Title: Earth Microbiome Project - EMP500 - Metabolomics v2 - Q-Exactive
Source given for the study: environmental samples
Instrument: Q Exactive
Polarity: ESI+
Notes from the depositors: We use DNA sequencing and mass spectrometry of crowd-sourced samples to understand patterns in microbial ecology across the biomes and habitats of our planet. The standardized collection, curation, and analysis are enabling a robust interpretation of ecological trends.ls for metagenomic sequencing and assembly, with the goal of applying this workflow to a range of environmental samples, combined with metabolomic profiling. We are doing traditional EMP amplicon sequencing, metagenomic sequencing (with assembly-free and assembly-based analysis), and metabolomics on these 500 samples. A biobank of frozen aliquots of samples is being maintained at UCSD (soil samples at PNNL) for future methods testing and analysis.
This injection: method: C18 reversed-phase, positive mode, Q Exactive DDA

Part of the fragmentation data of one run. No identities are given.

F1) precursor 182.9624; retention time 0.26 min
#mass  Relative
95.0603  3
105.0033  4
109.0760  3
116.9882  11
134.9988  86
138.0549  13
144.9831  8
153.0094  56
162.9938  100
172.9780  17

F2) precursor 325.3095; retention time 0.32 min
#mass  Relative
60.0812  10
80.9481  2
86.0965  78
145.1700  100

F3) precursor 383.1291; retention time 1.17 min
#mass  Relative
221.0134  12
223.0293  100
239.0246  7
241.0398  15
264.0542  2

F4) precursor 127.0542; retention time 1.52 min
#mass  Relative
56.0500  14
57.9352  8
67.9353  28
81.0700  9
84.0442  11
84.9598  20
85.9457  10
85.9635  9
103.9559  12
110.0238  19
127.0503  100

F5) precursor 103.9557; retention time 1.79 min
#mass  Relative
56.0500  2
58.0656  39
60.0813  3
60.9870  6
61.0112  5
62.9295  69
78.9973  15
97.0077  100
99.0032  6

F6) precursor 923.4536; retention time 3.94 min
#mass  Relative
94.0652  14
136.0757  4
148.0757  100
154.0868  5
198.0761  11
200.0918  96
243.1494  29
245.1649  27
255.1494  14
257.1649  28
333.1444  12
345.1448  47
390.2182  12
392.2317  4

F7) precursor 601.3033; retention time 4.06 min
#mass  Relative
94.0651  8
120.0808  4
130.0649  5
138.0912  4
148.0757  100
149.0837  5
154.0865  3
200.0917  49
253.1336  6
254.1409  4
257.1286  7
273.1600  5
285.1595  4
402.2176  17

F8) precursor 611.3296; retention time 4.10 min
#mass  Relative
94.0652  4
148.0758  9
180.1019  54
200.0918  14
201.0952  6
299.1755  100
300.1831  59
303.1713  14
319.1651  9
420.2290  7
424.2616  7
425.2646  6
468.2472  6
611.3301  8

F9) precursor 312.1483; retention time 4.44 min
#mass  Relative
204.0838  5
205.0917  15
238.0698  7
244.1160  8
261.1167  6
265.0626  5
266.0642  68
267.0716  12
276.1239  9
283.0713  8
284.0746  100
294.0589  19
295.0668  27
298.0548  7

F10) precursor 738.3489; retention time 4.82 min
#mass  Relative
133.0885  20
241.1332  11
243.1491  28
249.1388  10
250.1460  10
255.1493  100
256.1567  32
257.1649  11
299.1393  9
345.1445  28
347.1237  46
349.1396  80
372.2062  16
603.2795  11

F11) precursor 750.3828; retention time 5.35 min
#mass  Relative
134.0963  7
148.0732  42
158.0939  8
190.0838  51
202.0837  100
281.1617  9
313.1524  4
315.1678  38
323.1721  5
325.1517  4
327.1679  19
367.1636  8
492.2467  22
617.3313  28

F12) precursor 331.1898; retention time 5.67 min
#mass  Relative
81.0701  33
93.0699  26
95.0856  35
107.0856  24
109.1012  25
121.1013  30
133.1011  26
135.1168  30
149.0962  27
225.0910  25
225.1640  32
267.1743  25
285.1852  53
331.1883  100
